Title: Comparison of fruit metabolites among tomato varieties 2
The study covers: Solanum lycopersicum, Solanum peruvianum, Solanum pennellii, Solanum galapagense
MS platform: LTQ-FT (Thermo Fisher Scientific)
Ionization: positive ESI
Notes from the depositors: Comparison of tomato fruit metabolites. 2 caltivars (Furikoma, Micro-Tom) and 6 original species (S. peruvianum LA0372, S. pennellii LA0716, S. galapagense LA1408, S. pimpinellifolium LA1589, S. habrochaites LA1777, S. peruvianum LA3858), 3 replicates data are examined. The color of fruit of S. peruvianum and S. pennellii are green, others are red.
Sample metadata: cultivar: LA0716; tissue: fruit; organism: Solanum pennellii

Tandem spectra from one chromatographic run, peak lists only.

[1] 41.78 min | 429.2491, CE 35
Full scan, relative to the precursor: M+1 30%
mz[411.343]=100  mz[285.117]=77  mz[341.259]=65  mz[127.048]=42  mz[197.126]=35  mz[414.228]=31  mz[214.851]=26  mz[383.269]=26  mz[402.270]=18  mz[318.870]=17  mz[391.445]=16  mz[412.029]=15  mz[271.262]=14  mz[205.216]=12  mz[357.136]=12  mz[193.038]=12  mz[187.098]=11  mz[242.974]=11

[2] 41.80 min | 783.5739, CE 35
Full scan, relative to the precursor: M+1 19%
mz[520.385]=100  mz[503.251]=52  mz[502.359]=45  mz[760.406]=45  mz[521.516]=42  mz[501.477]=24  mz[299.221]=24  mz[447.331]=17  mz[615.430]=11  mz[729.580]=11  mz[397.371]=10  mz[599.377]=9  mz[712.428]=8

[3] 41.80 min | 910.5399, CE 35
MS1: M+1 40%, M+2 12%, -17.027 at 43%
mz[651.232]=100  mz[633.116]=86  mz[520.263]=62  mz[693.833]=42  mz[681.266]=40  mz[749.332]=36  mz[852.661]=32  mz[516.516]=30  mz[506.332]=24  mz[497.313]=21  mz[797.571]=16  mz[573.653]=15  mz[355.123]=14  mz[721.559]=13  mz[649.644]=12  mz[271.199]=11  mz[349.405]=10

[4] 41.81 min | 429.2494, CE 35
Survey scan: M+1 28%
mz[285.325]=100  mz[341.251]=62  mz[393.651]=43  mz[197.078]=28  mz[383.415]=22  mz[411.292]=19  mz[391.711]=17  mz[335.180]=15  mz[126.953]=14  mz[318.208]=13  mz[195.211]=10  mz[349.378]=9  mz[316.163]=8  mz[355.334]=7  mz[358.774]=7  mz[189.177]=6  mz[269.318]=6  mz[343.219]=6

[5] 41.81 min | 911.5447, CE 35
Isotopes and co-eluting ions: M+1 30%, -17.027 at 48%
mz[681.430]=100  mz[633.353]=41  mz[893.198]=38  mz[631.337]=38  mz[621.104]=32  mz[682.429]=29  mz[683.565]=20  mz[823.648]=20  mz[875.528]=18  mz[758.185]=16  mz[680.165]=15  mz[519.437]=14  mz[721.202]=13  mz[469.154]=10  mz[685.372]=10  mz[766.371]=10  mz[587.250]=9  mz[518.317]=8

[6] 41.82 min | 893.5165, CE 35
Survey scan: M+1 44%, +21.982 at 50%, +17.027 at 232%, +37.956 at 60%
mz[860.555]=100  mz[794.418]=66  mz[819.994]=65  mz[831.036]=37  mz[689.372]=35  mz[612.401]=27  mz[875.325]=27  mz[701.558]=19  mz[610.266]=17  mz[737.876]=17  mz[356.997]=15  mz[732.662]=14  mz[421.216]=13  mz[531.238]=8  mz[486.280]=6  mz[685.219]=6

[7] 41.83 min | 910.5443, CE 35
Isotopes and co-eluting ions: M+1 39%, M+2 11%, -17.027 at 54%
mz[598.379]=100  mz[625.420]=79  mz[714.623]=79  mz[681.249]=69  mz[285.182]=65  mz[839.372]=63  mz[819.584]=49  mz[560.287]=45  mz[852.529]=41  mz[610.412]=39  mz[558.364]=37  mz[617.330]=35  mz[633.064]=33  mz[723.218]=31  mz[806.939]=25  mz[564.966]=22  mz[672.273]=19  mz[856.987]=17

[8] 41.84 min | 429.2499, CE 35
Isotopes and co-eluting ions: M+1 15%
mz[341.279]=100  mz[127.064]=77  mz[383.281]=44  mz[285.153]=40  mz[196.847]=34  mz[215.244]=26  mz[257.070]=21  mz[263.174]=19  mz[317.391]=19  mz[380.145]=16  mz[371.252]=15  mz[345.229]=15  mz[411.222]=14  mz[211.094]=14  mz[402.280]=13  mz[303.227]=12  mz[397.158]=11  mz[287.331]=10

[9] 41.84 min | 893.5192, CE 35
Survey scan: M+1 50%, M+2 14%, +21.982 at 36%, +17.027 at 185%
mz[832.521]=100  mz[706.698]=100  mz[489.262]=99  mz[309.284]=82  mz[774.581]=72  mz[649.317]=67  mz[847.389]=60  mz[585.496]=58  mz[818.059]=57  mz[793.499]=50  mz[857.510]=46  mz[794.373]=46  mz[849.294]=44  mz[831.826]=44  mz[664.141]=35  mz[633.233]=34  mz[807.264]=31  mz[723.373]=16

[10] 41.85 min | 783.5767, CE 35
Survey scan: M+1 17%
mz[502.351]=100  mz[503.418]=69  mz[520.429]=66  mz[521.444]=39  mz[639.044]=26  mz[519.403]=25  mz[598.444]=14  mz[742.501]=13  mz[599.494]=12  mz[752.079]=12  mz[406.107]=10  mz[541.457]=10  mz[764.546]=8  mz[504.060]=7  mz[501.086]=6  mz[739.082]=5  mz[693.414]=5  mz[531.513]=4

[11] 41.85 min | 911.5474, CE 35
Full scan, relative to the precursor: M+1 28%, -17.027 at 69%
mz[853.329]=100  mz[681.389]=98  mz[760.899]=77  mz[862.453]=68  mz[682.114]=64  mz[631.064]=56  mz[748.184]=54  mz[780.485]=47  mz[266.264]=45  mz[749.452]=43  mz[633.206]=36  mz[395.402]=36  mz[595.362]=33  mz[809.295]=32  mz[632.280]=31  mz[865.271]=27  mz[823.796]=26  mz[519.499]=26

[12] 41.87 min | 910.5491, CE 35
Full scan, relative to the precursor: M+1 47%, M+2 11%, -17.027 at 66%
mz[852.469]=100  mz[681.466]=94  mz[880.596]=47  mz[601.108]=35  mz[779.427]=27  mz[892.685]=24  mz[506.693]=21  mz[778.450]=20  mz[405.460]=18  mz[891.666]=18  mz[309.133]=16  mz[751.549]=16  mz[691.585]=13  mz[567.434]=11  mz[633.324]=11  mz[808.452]=11  mz[677.605]=9  mz[797.104]=7

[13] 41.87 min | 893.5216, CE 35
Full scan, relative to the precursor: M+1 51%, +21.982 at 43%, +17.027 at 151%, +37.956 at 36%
mz[632.960]=100  mz[770.435]=69  mz[795.780]=69  mz[731.293]=58  mz[502.862]=42  mz[761.067]=39  mz[745.337]=38  mz[641.955]=36  mz[846.503]=35  mz[807.483]=28  mz[577.485]=27  mz[703.333]=25  mz[847.639]=24  mz[430.396]=23  mz[584.316]=23  mz[819.362]=21  mz[740.806]=19  mz[379.261]=16

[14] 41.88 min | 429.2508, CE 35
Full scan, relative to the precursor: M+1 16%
mz[341.223]=100  mz[285.178]=55  mz[196.994]=28  mz[126.975]=21  mz[401.327]=19  mz[411.121]=18  mz[383.449]=15  mz[351.304]=14  mz[333.149]=10  mz[367.228]=9  mz[386.183]=9  mz[385.208]=7  mz[358.343]=7  mz[420.456]=6  mz[282.927]=6  mz[267.088]=6  mz[367.852]=5  mz[389.377]=5

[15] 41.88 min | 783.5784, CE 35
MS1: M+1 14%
mz[503.373]=100  mz[502.486]=75  mz[520.555]=48  mz[521.358]=35  mz[597.222]=27  mz[722.261]=27  mz[551.069]=26  mz[554.113]=25  mz[729.359]=21  mz[444.526]=21  mz[668.267]=18  mz[615.478]=18  mz[545.397]=14  mz[492.830]=13  mz[765.575]=11  mz[599.338]=11  mz[527.327]=9  mz[257.144]=8

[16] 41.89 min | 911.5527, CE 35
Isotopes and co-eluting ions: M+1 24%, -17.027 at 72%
mz[681.527]=100  mz[715.683]=74  mz[894.301]=54  mz[683.298]=47  mz[874.078]=44  mz[893.324]=42  mz[635.685]=40  mz[465.043]=37  mz[852.458]=33  mz[682.222]=31  mz[633.354]=30  mz[771.028]=29  mz[651.443]=28  mz[652.515]=28  mz[843.960]=23  mz[749.393]=22  mz[679.347]=22  mz[583.202]=20

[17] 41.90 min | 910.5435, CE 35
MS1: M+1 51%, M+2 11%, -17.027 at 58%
mz[559.520]=100  mz[378.303]=51  mz[892.742]=45  mz[852.955]=41  mz[681.306]=35  mz[651.485]=28  mz[698.194]=27  mz[883.517]=27  mz[626.429]=24  mz[633.382]=22  mz[599.466]=21  mz[631.238]=21  mz[574.820]=18  mz[669.108]=17  mz[766.659]=16  mz[620.597]=15  mz[728.329]=15  mz[286.305]=13

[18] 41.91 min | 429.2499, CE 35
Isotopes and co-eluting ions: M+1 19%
mz[285.176]=100  mz[341.255]=83  mz[411.209]=79  mz[126.988]=41  mz[397.351]=37  mz[303.323]=34  mz[370.061]=34  mz[383.273]=32  mz[412.204]=20  mz[335.371]=18  mz[253.069]=18  mz[384.402]=18  mz[330.092]=17  mz[273.209]=14  mz[413.900]=13  mz[231.226]=12  mz[197.083]=12  mz[317.359]=12

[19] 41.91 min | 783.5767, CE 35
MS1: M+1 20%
mz[520.537]=100  mz[521.446]=82  mz[502.418]=80  mz[503.426]=51  mz[547.613]=36  mz[499.456]=26  mz[559.005]=22  mz[599.061]=21  mz[467.255]=21  mz[621.518]=20  mz[765.523]=16  mz[600.277]=15  mz[734.224]=14  mz[559.871]=12  mz[671.577]=10  mz[714.667]=8

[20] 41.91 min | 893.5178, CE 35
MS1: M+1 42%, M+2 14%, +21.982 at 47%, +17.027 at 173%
mz[818.617]=100  mz[805.978]=94  mz[826.373]=68  mz[633.258]=51  mz[612.918]=50  mz[873.285]=48  mz[595.419]=46  mz[876.467]=44  mz[778.347]=40  mz[855.434]=36  mz[807.093]=29  mz[373.137]=27  mz[830.902]=26  mz[708.335]=24  mz[334.340]=20  mz[669.974]=20  mz[829.536]=16  mz[745.197]=15

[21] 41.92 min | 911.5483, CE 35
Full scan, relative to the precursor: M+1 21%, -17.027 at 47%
mz[852.434]=100  mz[681.258]=96  mz[631.266]=53  mz[478.308]=48  mz[633.309]=47  mz[490.488]=38  mz[682.036]=36  mz[651.431]=34  mz[820.949]=31  mz[573.963]=29  mz[346.836]=28  mz[722.479]=23  mz[575.368]=19  mz[560.261]=17  mz[531.121]=16  mz[519.224]=16  mz[798.139]=16  mz[601.016]=15

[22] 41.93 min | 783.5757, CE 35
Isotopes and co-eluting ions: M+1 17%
mz[503.356]=100  mz[502.363]=80  mz[520.236]=33  mz[521.479]=33  mz[765.362]=20  mz[309.972]=14  mz[656.044]=13  mz[501.343]=13  mz[353.385]=12  mz[600.568]=12  mz[682.493]=11  mz[700.556]=11  mz[509.980]=8  mz[445.414]=6  mz[599.665]=6  mz[397.392]=4  mz[487.151]=4  mz[767.299]=3

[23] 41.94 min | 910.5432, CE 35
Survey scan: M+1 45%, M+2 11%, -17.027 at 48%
mz[681.491]=100  mz[892.272]=97  mz[651.162]=65  mz[766.979]=41  mz[604.631]=27  mz[633.369]=23  mz[748.483]=22  mz[412.282]=22  mz[822.943]=22  mz[626.405]=20  mz[824.573]=19  mz[629.290]=16  mz[484.771]=16  mz[474.046]=11  mz[506.795]=11  mz[573.609]=10  mz[867.139]=9  mz[601.075]=8

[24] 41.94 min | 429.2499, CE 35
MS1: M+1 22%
mz[341.268]=100  mz[411.404]=62  mz[285.001]=55  mz[196.842]=42  mz[414.067]=26  mz[286.088]=26  mz[399.183]=25  mz[407.256]=24  mz[247.023]=23  mz[378.318]=22  mz[255.144]=19  mz[235.016]=17  mz[283.306]=15  mz[271.285]=15  mz[185.190]=14  mz[339.797]=14  mz[376.018]=11  mz[382.668]=11

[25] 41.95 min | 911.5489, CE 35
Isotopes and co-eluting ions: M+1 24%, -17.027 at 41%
mz[852.538]=100  mz[626.278]=80  mz[652.425]=78  mz[633.220]=75  mz[875.358]=70  mz[766.750]=59  mz[686.683]=57  mz[507.540]=54  mz[812.044]=53  mz[720.500]=47  mz[620.355]=46  mz[885.100]=38  mz[560.303]=33  mz[347.347]=27  mz[681.550]=27  mz[490.335]=25  mz[255.233]=22  mz[631.164]=19

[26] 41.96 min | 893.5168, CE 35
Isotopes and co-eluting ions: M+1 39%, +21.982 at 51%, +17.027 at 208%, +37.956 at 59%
mz[743.089]=100  mz[633.498]=68  mz[723.520]=66  mz[611.816]=49  mz[584.982]=46  mz[561.574]=43  mz[777.224]=36  mz[669.797]=29  mz[752.421]=29  mz[838.871]=22  mz[457.712]=21  mz[616.984]=18  mz[519.419]=16  mz[807.495]=14  mz[875.550]=11  mz[554.866]=9  mz[615.269]=8  mz[257.021]=8

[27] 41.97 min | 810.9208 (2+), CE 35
mz[736.361]=100  mz[737.026]=71  mz[680.440]=46  mz[679.821]=43  mz[1164.492]=32  mz[788.076]=30  mz[666.030]=19  mz[722.580]=18  mz[793.402]=13  mz[1165.552]=12  mz[1221.498]=10  mz[727.713]=10  mz[1065.466]=9  mz[1222.653]=7  mz[1066.479]=7  mz[994.452]=6  mz[788.999]=5  mz[723.526]=5

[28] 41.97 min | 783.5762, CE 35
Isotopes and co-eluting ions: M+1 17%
mz[503.254]=100  mz[502.318]=83  mz[520.580]=77  mz[558.956]=54  mz[753.865]=37  mz[700.928]=37  mz[724.231]=18  mz[645.770]=15  mz[594.959]=13  mz[455.332]=13  mz[519.858]=12  mz[700.235]=12  mz[329.402]=12  mz[442.293]=9  mz[552.571]=9  mz[463.063]=8  mz[521.278]=7  mz[754.656]=7

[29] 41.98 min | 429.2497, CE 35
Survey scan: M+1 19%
mz[341.156]=100  mz[383.376]=84  mz[411.366]=35  mz[387.431]=24  mz[285.136]=22  mz[339.938]=21  mz[236.197]=21  mz[397.297]=20  mz[351.106]=19  mz[292.781]=18  mz[345.201]=18  mz[127.057]=16  mz[401.376]=15  mz[385.068]=14  mz[256.038]=10  mz[347.410]=10  mz[319.236]=9  mz[414.183]=9

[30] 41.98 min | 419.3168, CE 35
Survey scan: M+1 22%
mz[335.146]=100  mz[277.744]=88  mz[410.322]=46  mz[396.364]=45  mz[410.932]=44  mz[407.788]=39  mz[321.291]=37  mz[149.171]=35  mz[333.215]=29  mz[345.206]=24  mz[274.786]=20  mz[368.234]=17  mz[254.228]=17  mz[347.263]=15  mz[390.899]=15  mz[364.064]=14  mz[369.384]=14  mz[350.151]=13

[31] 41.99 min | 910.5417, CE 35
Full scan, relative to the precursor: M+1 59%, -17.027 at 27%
mz[633.240]=100  mz[490.417]=21  mz[852.495]=21  mz[878.657]=18  mz[400.300]=18  mz[627.494]=18  mz[754.908]=18  mz[571.033]=18  mz[681.728]=17  mz[631.515]=15  mz[454.353]=13  mz[800.483]=13  mz[600.474]=10  mz[740.246]=10  mz[686.057]=9  mz[511.493]=9  mz[668.463]=8  mz[383.062]=7

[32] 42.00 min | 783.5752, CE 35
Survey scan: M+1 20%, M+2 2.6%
mz[502.284]=100  mz[520.418]=55  mz[521.463]=39  mz[600.465]=21  mz[774.060]=17  mz[599.509]=15  mz[503.386]=11  mz[311.105]=7  mz[317.073]=6  mz[705.720]=6  mz[766.338]=4  mz[646.290]=4  mz[737.373]=3  mz[726.404]=3  mz[765.677]=2  mz[421.405]=2

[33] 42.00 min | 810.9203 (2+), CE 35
mz[736.290]=100  mz[736.975]=75  mz[679.795]=46  mz[680.459]=45  mz[1164.534]=26  mz[722.649]=22  mz[666.063]=20  mz[788.472]=19  mz[1165.570]=18  mz[787.795]=17  mz[1065.451]=14  mz[793.084]=13  mz[1221.457]=9  mz[727.685]=8  mz[1222.471]=7  mz[794.042]=6  mz[994.431]=5  mz[1166.544]=4

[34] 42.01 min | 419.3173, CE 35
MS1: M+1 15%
mz[335.377]=100  mz[274.825]=98  mz[333.382]=70  mz[401.324]=70  mz[406.384]=51  mz[149.045]=40  mz[293.071]=40  mz[321.317]=34  mz[332.703]=30  mz[357.118]=29  mz[346.780]=27  mz[237.114]=18  mz[390.272]=18  mz[373.937]=17  mz[277.790]=16  mz[177.040]=15  mz[254.321]=14  mz[129.991]=14

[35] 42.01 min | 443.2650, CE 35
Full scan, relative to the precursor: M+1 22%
mz[355.193]=100  mz[197.053]=85  mz[285.064]=67  mz[127.104]=31  mz[336.798]=18  mz[341.217]=13  mz[131.114]=11  mz[215.142]=9  mz[267.011]=7  mz[299.248]=6  mz[249.212]=3  mz[424.918]=2  mz[141.049]=2

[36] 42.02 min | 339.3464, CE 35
mz[322.250]=100  mz[304.282]=73  mz[255.275]=5  mz[241.290]=4  mz[149.173]=4  mz[163.163]=3  mz[213.211]=3  mz[212.113]=3  mz[206.213]=3  mz[198.248]=3  mz[192.198]=2  mz[240.299]=2  mz[178.169]=2  mz[135.121]=2

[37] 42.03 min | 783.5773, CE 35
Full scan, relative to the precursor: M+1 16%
mz[455.358]=100  mz[503.278]=91  mz[520.338]=57  mz[651.942]=51  mz[751.790]=48  mz[600.136]=40  mz[521.584]=36  mz[572.821]=33  mz[598.423]=27  mz[502.329]=27  mz[559.447]=17  mz[556.636]=16  mz[253.061]=15  mz[699.337]=13  mz[505.204]=8  mz[556.027]=4

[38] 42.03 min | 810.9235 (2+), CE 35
mz[736.308]=100  mz[736.950]=87  mz[679.808]=50  mz[680.422]=44  mz[1164.484]=30  mz[666.030]=22  mz[787.834]=19  mz[1165.507]=18  mz[793.246]=15  mz[788.656]=14  mz[1065.437]=14  mz[1221.520]=13  mz[722.319]=13  mz[723.146]=10  mz[1222.565]=9  mz[1066.385]=9  mz[727.679]=8  mz[994.327]=8

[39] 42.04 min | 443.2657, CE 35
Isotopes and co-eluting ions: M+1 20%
mz[355.166]=100  mz[196.998]=99  mz[285.142]=53  mz[127.118]=43  mz[336.743]=14  mz[341.102]=12  mz[299.043]=11  mz[267.245]=8  mz[131.118]=7  mz[215.006]=7  mz[249.205]=2

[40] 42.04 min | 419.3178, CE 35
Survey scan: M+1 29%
mz[333.219]=100  mz[335.331]=66  mz[321.223]=66  mz[403.793]=47  mz[340.125]=24  mz[396.158]=22  mz[410.428]=22  mz[274.784]=20  mz[401.324]=19  mz[401.931]=19  mz[149.048]=19  mz[338.346]=19  mz[293.118]=17  mz[398.783]=17  mz[329.226]=16  mz[405.223]=14  mz[387.139]=13  mz[344.809]=12

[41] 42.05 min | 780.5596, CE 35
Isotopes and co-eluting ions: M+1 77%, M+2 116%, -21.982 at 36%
mz[697.416]=100  mz[549.037]=79  mz[502.442]=55  mz[500.179]=48  mz[608.313]=45  mz[520.215]=42  mz[333.183]=41  mz[504.558]=41  mz[600.511]=41  mz[713.068]=28  mz[736.694]=26  mz[762.487]=24  mz[623.582]=20  mz[722.731]=20  mz[626.311]=16  mz[441.173]=15  mz[538.205]=15  mz[617.801]=14

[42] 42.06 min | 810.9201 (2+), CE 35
mz[736.531]=100  mz[680.066]=46  mz[788.086]=18  mz[1164.504]=16  mz[737.352]=11  mz[1165.541]=11  mz[666.059]=11  mz[793.500]=9  mz[1065.546]=9  mz[722.501]=9  mz[1221.573]=9  mz[680.870]=5  mz[1222.468]=5  mz[994.439]=4  mz[723.357]=3  mz[789.025]=3  mz[1066.576]=3  mz[308.184]=3

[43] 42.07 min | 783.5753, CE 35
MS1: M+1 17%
mz[502.447]=100  mz[503.356]=62  mz[554.262]=49  mz[766.147]=42  mz[520.884]=40  mz[541.214]=32  mz[558.741]=24  mz[521.513]=22  mz[603.388]=18  mz[408.975]=18  mz[299.164]=16  mz[727.178]=13  mz[642.697]=12  mz[600.725]=12  mz[491.279]=10  mz[702.802]=8  mz[713.813]=8  mz[471.806]=8

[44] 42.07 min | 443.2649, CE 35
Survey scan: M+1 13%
mz[355.248]=100  mz[197.055]=71  mz[285.102]=54  mz[127.125]=25  mz[341.128]=13  mz[299.158]=12  mz[336.935]=10  mz[267.058]=8  mz[425.227]=5  mz[215.136]=5  mz[323.011]=2

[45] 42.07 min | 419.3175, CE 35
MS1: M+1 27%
mz[274.917]=100  mz[335.297]=96  mz[127.065]=54  mz[149.171]=52  mz[292.996]=41  mz[274.219]=40  mz[396.207]=38  mz[407.700]=30  mz[333.097]=25  mz[288.179]=19  mz[277.840]=16  mz[382.448]=15  mz[334.246]=13  mz[166.977]=13  mz[401.104]=11  mz[298.015]=10  mz[368.668]=10  mz[336.311]=10

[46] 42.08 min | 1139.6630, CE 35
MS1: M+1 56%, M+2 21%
mz[1081.543]=100  mz[1121.566]=39  mz[1010.469]=4  mz[1082.572]=3  mz[1111.543]=3  mz[1053.548]=3

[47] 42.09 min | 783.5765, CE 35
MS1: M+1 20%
mz[502.405]=100  mz[503.397]=38  mz[521.267]=35  mz[559.401]=23  mz[615.482]=22  mz[520.267]=19  mz[707.980]=17  mz[598.595]=13  mz[750.825]=10  mz[547.152]=9  mz[681.432]=8  mz[579.915]=8  mz[727.548]=7  mz[514.341]=7  mz[706.367]=6  mz[437.346]=6  mz[605.441]=4  mz[600.223]=4

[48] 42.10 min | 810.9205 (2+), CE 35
mz[736.315]=100  mz[736.942]=93  mz[679.816]=51  mz[680.443]=43  mz[788.045]=33  mz[1164.474]=24  mz[722.629]=22  mz[666.050]=22  mz[1165.526]=18  mz[1065.424]=16  mz[1221.511]=15  mz[793.576]=14  mz[728.039]=11  mz[1222.650]=8  mz[994.335]=7  mz[792.818]=6  mz[666.865]=6  mz[1066.482]=5

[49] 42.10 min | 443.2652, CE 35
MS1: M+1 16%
mz[355.187]=100  mz[197.011]=85  mz[285.182]=46  mz[127.048]=31  mz[336.875]=14  mz[341.253]=13  mz[299.201]=10  mz[131.077]=10  mz[215.142]=8  mz[266.944]=6  mz[397.180]=3  mz[253.081]=2

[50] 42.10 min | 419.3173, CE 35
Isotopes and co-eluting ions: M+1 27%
mz[335.384]=100  mz[333.312]=66  mz[277.700]=38  mz[148.997]=19  mz[321.384]=17  mz[407.921]=17  mz[405.693]=13  mz[275.237]=13  mz[391.270]=11  mz[293.217]=10  mz[368.373]=9  mz[375.029]=7  mz[339.195]=6  mz[396.357]=6  mz[338.378]=6  mz[351.904]=6  mz[378.236]=5  mz[401.313]=5

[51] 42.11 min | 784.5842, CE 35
mz[573.572]=100  mz[504.400]=74  mz[335.068]=69  mz[766.371]=64  mz[521.358]=55  mz[503.510]=45  mz[522.473]=42  mz[548.871]=37  mz[767.631]=32  mz[591.204]=32  mz[524.595]=29  mz[699.316]=26  mz[691.035]=25  mz[748.066]=25  mz[746.922]=25  mz[511.387]=24  mz[528.223]=23  mz[611.158]=23

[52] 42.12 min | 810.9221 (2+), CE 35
mz[736.305]=100  mz[736.992]=96  mz[679.818]=58  mz[680.449]=50  mz[1164.542]=32  mz[665.986]=25  mz[793.143]=16  mz[723.081]=16  mz[1065.490]=16  mz[1165.542]=15  mz[722.330]=15  mz[788.523]=15  mz[787.852]=14  mz[1221.533]=10  mz[1066.472]=9  mz[727.641]=8  mz[1222.474]=8  mz[994.412]=5

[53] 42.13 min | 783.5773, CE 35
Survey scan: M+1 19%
mz[502.546]=100  mz[679.140]=95  mz[486.332]=66  mz[554.231]=50  mz[747.707]=50  mz[622.603]=43  mz[702.376]=35  mz[441.057]=29  mz[520.910]=27  mz[727.345]=26  mz[547.609]=22  mz[521.541]=22  mz[503.208]=21  mz[671.305]=20  mz[653.279]=11  mz[597.479]=9  mz[613.309]=9

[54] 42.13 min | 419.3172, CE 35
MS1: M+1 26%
mz[333.066]=100  mz[277.826]=73  mz[407.737]=55  mz[163.030]=45  mz[274.770]=43  mz[335.047]=42  mz[401.291]=41  mz[319.282]=40  mz[283.845]=33  mz[257.093]=32  mz[167.132]=28  mz[272.883]=27  mz[170.985]=24  mz[383.424]=23  mz[303.086]=21  mz[378.196]=21  mz[331.341]=20  mz[338.387]=19

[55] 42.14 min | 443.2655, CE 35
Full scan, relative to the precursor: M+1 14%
mz[355.112]=100  mz[197.025]=68  mz[285.111]=36  mz[127.042]=32  mz[299.091]=12  mz[341.173]=11  mz[266.790]=8  mz[215.155]=5  mz[409.134]=4  mz[397.165]=4  mz[425.335]=3  mz[383.419]=3  mz[324.326]=3  mz[367.056]=3  mz[399.373]=3  mz[434.139]=3  mz[249.256]=3  mz[336.991]=2

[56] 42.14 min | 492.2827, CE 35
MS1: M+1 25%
mz[456.816]=100  mz[368.879]=19  mz[368.172]=5  mz[210.818]=2  mz[281.197]=2

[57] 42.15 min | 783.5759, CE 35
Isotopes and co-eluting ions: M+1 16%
mz[502.438]=100  mz[503.397]=41  mz[521.387]=31  mz[520.368]=28  mz[765.904]=22  mz[766.529]=12  mz[554.705]=10  mz[729.875]=8  mz[642.258]=5  mz[548.429]=3  mz[600.349]=3  mz[347.142]=2  mz[659.298]=2

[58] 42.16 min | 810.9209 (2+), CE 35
mz[736.618]=100  mz[680.069]=43  mz[1164.531]=14  mz[787.979]=13  mz[1165.558]=8  mz[722.613]=8  mz[665.809]=7  mz[1221.520]=6  mz[793.175]=6  mz[680.889]=6  mz[666.427]=5  mz[1065.488]=5  mz[1222.499]=4  mz[994.427]=4  mz[794.082]=3  mz[727.671]=3  mz[801.569]=3  mz[788.935]=3

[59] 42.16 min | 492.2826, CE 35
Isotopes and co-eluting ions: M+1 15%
mz[456.883]=100  mz[368.747]=26  mz[456.245]=13  mz[281.152]=3  mz[196.870]=2

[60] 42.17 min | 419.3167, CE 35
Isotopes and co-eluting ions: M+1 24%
mz[274.841]=100  mz[333.332]=92  mz[335.373]=79  mz[293.090]=75  mz[321.299]=68  mz[313.126]=41  mz[288.346]=37  mz[410.780]=37  mz[387.410]=36  mz[363.335]=31  mz[396.323]=30  mz[254.318]=27  mz[377.966]=25  mz[375.220]=25  mz[323.236]=20  mz[184.048]=20  mz[127.159]=19  mz[318.966]=18

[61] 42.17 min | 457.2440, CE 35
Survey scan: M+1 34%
mz[197.006]=100  mz[210.983]=32  mz[411.002]=22  mz[413.038]=22  mz[280.995]=21  mz[266.956]=19  mz[431.319]=14  mz[152.125]=12  mz[309.147]=10  mz[301.030]=10  mz[317.307]=10  mz[336.774]=10  mz[443.253]=10  mz[365.409]=9  mz[440.033]=9  mz[422.482]=8  mz[384.204]=7  mz[389.470]=7

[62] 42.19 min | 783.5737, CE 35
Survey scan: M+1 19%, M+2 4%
mz[502.362]=100  mz[520.444]=72  mz[521.513]=34  mz[559.255]=28  mz[630.581]=26  mz[503.243]=23  mz[709.211]=22  mz[600.567]=15  mz[559.943]=14  mz[533.680]=12  mz[763.712]=11  mz[598.383]=11  mz[751.058]=7  mz[765.093]=7  mz[613.844]=7  mz[464.801]=4

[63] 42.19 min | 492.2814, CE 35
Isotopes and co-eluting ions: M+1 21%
mz[456.908]=100  mz[368.795]=22  mz[456.155]=13  mz[281.111]=3  mz[354.775]=3  mz[367.910]=2

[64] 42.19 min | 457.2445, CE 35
mz[197.082]=100  mz[317.148]=40  mz[210.867]=23  mz[445.501]=20  mz[435.432]=17  mz[207.209]=14  mz[441.950]=14  mz[196.191]=13  mz[413.256]=12  mz[439.258]=12  mz[309.143]=11  mz[367.740]=11  mz[329.740]=9  mz[411.134]=9  mz[341.826]=9  mz[448.874]=8  mz[267.157]=8  mz[281.190]=7

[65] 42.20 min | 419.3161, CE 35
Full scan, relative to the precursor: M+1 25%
mz[274.776]=100  mz[335.112]=76  mz[126.847]=54  mz[293.213]=47  mz[149.111]=43  mz[407.723]=32  mz[333.304]=27  mz[401.220]=19  mz[278.320]=16  mz[396.350]=13  mz[350.760]=10  mz[254.174]=9  mz[190.172]=8  mz[167.077]=7  mz[377.069]=7  mz[410.687]=5  mz[345.311]=5  mz[221.250]=5

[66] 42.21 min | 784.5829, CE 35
mz[504.432]=100  mz[522.332]=99  mz[503.423]=97  mz[591.238]=95  mz[502.216]=66  mz[553.370]=57  mz[335.212]=49  mz[656.141]=39  mz[643.420]=38  mz[573.337]=31  mz[600.565]=30  mz[605.302]=26  mz[645.600]=26  mz[748.706]=24  mz[738.518]=24  mz[599.552]=23  mz[666.320]=21  mz[521.526]=21

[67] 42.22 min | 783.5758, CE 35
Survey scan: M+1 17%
mz[521.488]=100  mz[503.208]=98  mz[502.239]=67  mz[520.292]=65  mz[559.694]=53  mz[364.226]=45  mz[743.057]=44  mz[675.518]=42  mz[575.846]=31  mz[454.835]=28  mz[693.212]=27  mz[598.625]=26  mz[603.510]=23  mz[765.257]=22  mz[441.365]=20  mz[459.439]=15  mz[385.148]=13  mz[696.502]=10

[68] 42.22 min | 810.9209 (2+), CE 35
mz[736.597]=100  mz[680.056]=45  mz[788.067]=18  mz[1164.502]=17  mz[722.588]=13  mz[1165.509]=12  mz[665.976]=9  mz[737.415]=8  mz[793.181]=8  mz[1221.525]=8  mz[1065.443]=8  mz[680.961]=6  mz[1222.640]=4  mz[994.543]=3  mz[788.964]=3  mz[1066.522]=3  mz[308.245]=3  mz[801.690]=2

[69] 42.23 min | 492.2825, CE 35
mz[456.766]=100  mz[368.854]=17  mz[368.201]=5  mz[354.898]=5  mz[350.705]=3  mz[280.999]=3  mz[267.067]=2

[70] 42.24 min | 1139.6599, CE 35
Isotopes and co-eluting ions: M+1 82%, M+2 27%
mz[1081.559]=100  mz[1121.577]=41  mz[1010.562]=5  mz[1053.583]=3  mz[1082.689]=3  mz[1111.518]=3

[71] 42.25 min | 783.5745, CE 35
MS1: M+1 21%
mz[503.427]=100  mz[502.369]=93  mz[554.019]=88  mz[701.725]=49  mz[520.761]=41  mz[603.396]=32  mz[544.036]=29  mz[600.369]=26  mz[671.339]=23  mz[388.155]=20  mz[723.203]=18  mz[521.563]=17  mz[512.850]=14  mz[380.766]=11  mz[598.279]=10  mz[446.220]=10  mz[470.833]=10  mz[556.330]=6

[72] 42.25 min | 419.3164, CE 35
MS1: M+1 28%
mz[401.214]=100  mz[277.873]=94  mz[391.257]=82  mz[335.348]=70  mz[411.066]=58  mz[293.085]=46  mz[396.229]=39  mz[383.412]=36  mz[349.848]=35  mz[350.738]=26  mz[367.835]=26  mz[149.119]=24  mz[321.266]=23  mz[379.158]=18  mz[378.243]=18  mz[365.315]=11  mz[278.873]=6  mz[387.154]=5

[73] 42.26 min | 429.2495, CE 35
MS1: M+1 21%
mz[341.178]=100  mz[411.411]=86  mz[419.776]=52  mz[241.023]=31  mz[383.192]=30  mz[369.735]=25  mz[412.408]=22  mz[257.145]=21  mz[316.383]=21  mz[284.944]=20  mz[262.212]=19  mz[351.348]=19  mz[219.237]=17  mz[196.948]=14  mz[126.979]=14  mz[400.759]=12  mz[348.331]=12  mz[299.316]=12

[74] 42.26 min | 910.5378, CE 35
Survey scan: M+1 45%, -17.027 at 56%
mz[633.122]=100  mz[891.546]=85  mz[560.421]=70  mz[575.925]=59  mz[685.777]=49  mz[524.638]=44  mz[686.729]=42  mz[321.160]=39  mz[593.198]=35  mz[694.267]=31  mz[878.034]=31  mz[822.467]=28  mz[285.287]=25  mz[506.651]=25  mz[401.244]=23  mz[566.552]=22  mz[790.688]=20  mz[581.202]=18
